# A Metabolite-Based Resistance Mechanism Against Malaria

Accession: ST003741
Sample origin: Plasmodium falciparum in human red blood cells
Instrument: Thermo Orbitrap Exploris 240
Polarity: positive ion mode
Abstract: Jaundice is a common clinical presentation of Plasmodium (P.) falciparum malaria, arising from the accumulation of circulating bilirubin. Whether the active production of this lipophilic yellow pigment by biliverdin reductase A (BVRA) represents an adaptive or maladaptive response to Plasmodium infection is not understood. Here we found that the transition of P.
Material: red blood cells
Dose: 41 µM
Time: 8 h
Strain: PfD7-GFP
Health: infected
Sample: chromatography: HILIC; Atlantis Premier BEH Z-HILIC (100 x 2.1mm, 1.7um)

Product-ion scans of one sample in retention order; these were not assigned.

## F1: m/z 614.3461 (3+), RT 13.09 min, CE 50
peak_mz:
207.790, 393.810, 397.508, 485.922, 517.752, 995.113, 1650.621
Int.:
87, 81, 93, 82, 87, 100, 98

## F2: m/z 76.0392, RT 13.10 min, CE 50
peak_mz:
71.685, 76.040
Int.:
77, 100

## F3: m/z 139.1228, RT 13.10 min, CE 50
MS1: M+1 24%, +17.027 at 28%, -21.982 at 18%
peak_mz:
92.110, 98.096, 111.092, 121.040, 139.123
Int.:
19, 9, 10, 8, 100

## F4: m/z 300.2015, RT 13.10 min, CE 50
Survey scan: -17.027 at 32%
peak_mz:
60.052, 62.914, 146.034, 152.824, 266.960
Int.:
89, 94, 100, 98, 94

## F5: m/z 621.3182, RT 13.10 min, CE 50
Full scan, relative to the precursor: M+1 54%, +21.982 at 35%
peak_mz:
175.120, 196.944, 248.725, 379.940, 381.833, 589.898
Int.:
100, 79, 58, 65, 65, 57

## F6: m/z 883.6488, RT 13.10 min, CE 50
peak_mz:
120.497, 130.303, 157.979, 205.842, 566.926
Int.:
96, 89, 97, 90, 100

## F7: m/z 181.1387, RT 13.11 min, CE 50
peak_mz:
61.059, 74.078, 76.094, 121.087, 135.114, 164.113, 181.139
Int.:
39, 100, 5, 25, 12, 6, 34

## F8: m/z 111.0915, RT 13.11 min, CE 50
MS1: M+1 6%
peak_mz:
70.065, 111.092
Int.:
19, 100

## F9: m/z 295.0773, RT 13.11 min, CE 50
peak_mz:
58.869, 111.504, 113.719, 151.024, 174.628, 197.102, 253.879
Int.:
100, 82, 91, 80, 87, 86, 90

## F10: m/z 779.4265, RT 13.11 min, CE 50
peak_mz:
404.611, 674.779
Int.:
92, 100

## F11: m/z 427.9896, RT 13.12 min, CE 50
peak_mz:
57.240, 57.411, 94.921, 98.441, 100.546, 101.210, 143.293, 205.598, 337.245, 344.633
Int.:
81, 92, 100, 89, 79, 88, 85, 82, 87, 90

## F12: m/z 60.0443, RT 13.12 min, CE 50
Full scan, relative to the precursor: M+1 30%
peak_mz:
42.034, 43.018, 60.044
Int.:
2, 32, 100

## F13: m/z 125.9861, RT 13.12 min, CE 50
peak_mz:
51.315, 51.319, 108.045
Int.:
26, 24, 100

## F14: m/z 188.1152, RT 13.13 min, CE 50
peak_mz:
58.065, 84.081, 114.091, 171.149
Int.:
83, 44, 94, 100

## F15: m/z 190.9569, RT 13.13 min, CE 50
peak_mz:
64.105, 67.882, 108.904
Int.:
78, 70, 100

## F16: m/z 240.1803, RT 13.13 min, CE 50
peak_mz:
59.832, 97.619, 163.928
Int.:
92, 81, 100

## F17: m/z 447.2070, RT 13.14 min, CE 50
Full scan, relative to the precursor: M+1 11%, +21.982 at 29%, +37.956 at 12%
peak_mz:
69.397, 82.195, 161.263, 183.835, 289.644
Int.:
90, 87, 99, 100, 98

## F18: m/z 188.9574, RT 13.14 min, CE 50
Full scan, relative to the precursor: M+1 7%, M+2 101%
peak_mz:
49.956, 52.077, 55.914, 62.091, 67.057, 68.051, 81.085, 81.096, 84.080, 98.124, 104.860, 105.056, 106.904, 107.080, 108.884, 111.058, 121.953, 136.013, 136.039, 173.913, 179.069, 184.044, 187.187
Int.:
89, 82, 77, 99, 77, 73, 85, 80, 81, 74, 75, 84, 100, 80, 67, 78, 83, 70, 95, 82, 82, 79, 86

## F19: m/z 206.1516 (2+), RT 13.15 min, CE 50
peak_mz:
51.606, 53.919, 84.080, 118.823, 119.854, 182.899, 206.152
Int.:
40, 39, 59, 46, 38, 39, 100

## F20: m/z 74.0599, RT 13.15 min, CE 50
peak_mz:
46.065, 74.060
Int.:
100, 7

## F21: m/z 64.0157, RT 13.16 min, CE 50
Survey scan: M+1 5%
peak_mz:
54.154
Int.:
100

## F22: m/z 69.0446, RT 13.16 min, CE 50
peak_mz:
42.076, 50.360, 66.722, 69.045
Int.:
12, 12, 10, 100

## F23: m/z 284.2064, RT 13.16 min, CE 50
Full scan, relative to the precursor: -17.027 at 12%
peak_mz:
55.465, 61.595, 72.860, 94.781, 150.307, 260.555
Int.:
91, 91, 89, 74, 74, 100

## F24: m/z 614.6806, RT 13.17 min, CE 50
peak_mz:
70.065, 72.081, 84.081, 89.919, 90.098, 125.874, 129.102, 278.800, 324.131, 351.770, 606.630
Int.:
86, 75, 100, 63, 56, 57, 90, 82, 59, 68, 64

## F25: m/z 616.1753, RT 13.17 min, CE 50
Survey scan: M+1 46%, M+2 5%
peak_mz:
72.979, 163.145, 174.820, 467.728, 497.146, 498.147, 557.162, 616.175
Int.:
17, 19, 17, 18, 46, 82, 100, 100

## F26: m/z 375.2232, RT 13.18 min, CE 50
peak_mz:
61.344, 67.814, 73.476, 84.458, 113.809, 156.759, 197.529, 251.392, 375.227
Int.:
100, 93, 66, 75, 68, 92, 81, 68, 80

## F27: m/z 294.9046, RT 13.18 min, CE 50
peak_mz:
50.162, 173.912, 176.696, 268.917, 271.888
Int.:
63, 97, 64, 77, 100

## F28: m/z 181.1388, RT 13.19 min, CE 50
peak_mz:
54.036, 61.059, 74.078, 121.088, 135.114, 181.139
Int.:
10, 28, 100, 20, 13, 20

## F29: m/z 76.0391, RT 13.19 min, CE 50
peak_mz:
60.301, 76.040
Int.:
67, 100

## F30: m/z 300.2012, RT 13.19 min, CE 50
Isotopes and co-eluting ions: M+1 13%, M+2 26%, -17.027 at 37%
peak_mz:
89.060, 131.713, 166.084
Int.:
82, 88, 100

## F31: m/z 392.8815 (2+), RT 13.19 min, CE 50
peak_mz:
87.789, 175.679, 219.890, 222.065, 223.676, 253.878, 271.889, 321.758, 322.252, 380.672
Int.:
30, 31, 32, 48, 34, 67, 72, 34, 100, 33

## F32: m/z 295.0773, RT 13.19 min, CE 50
peak_mz:
55.155, 128.997, 271.889
Int.:
37, 34, 100

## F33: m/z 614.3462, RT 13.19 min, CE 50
peak_mz:
66.587, 100.214
Int.:
100, 81

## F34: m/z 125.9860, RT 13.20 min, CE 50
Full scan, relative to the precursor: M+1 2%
peak_mz:
41.093, 49.098, 68.436, 69.940, 108.045
Int.:
42, 48, 54, 49, 100

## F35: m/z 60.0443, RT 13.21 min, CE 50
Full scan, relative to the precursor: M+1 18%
peak_mz:
43.018, 60.044
Int.:
36, 100

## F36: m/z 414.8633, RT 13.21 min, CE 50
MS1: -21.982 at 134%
peak_mz:
54.945, 58.165, 65.515, 73.665, 77.429, 87.670, 91.163, 111.015
Int.:
77, 83, 84, 69, 80, 100, 95, 75

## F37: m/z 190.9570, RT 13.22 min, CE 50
peak_mz:
63.006, 108.904, 174.034
Int.:
39, 100, 41

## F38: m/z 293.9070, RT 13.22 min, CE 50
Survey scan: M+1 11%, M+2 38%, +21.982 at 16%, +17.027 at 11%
peak_mz:
67.372, 93.706, 100.124, 128.954, 189.491, 270.894
Int.:
52, 45, 49, 61, 45, 100

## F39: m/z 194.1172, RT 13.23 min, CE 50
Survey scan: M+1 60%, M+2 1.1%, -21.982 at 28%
peak_mz:
58.065, 70.911, 107.049, 135.044, 194.118
Int.:
36, 8, 36, 100, 72

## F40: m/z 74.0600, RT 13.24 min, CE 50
peak_mz:
46.065, 74.060
Int.:
100, 7
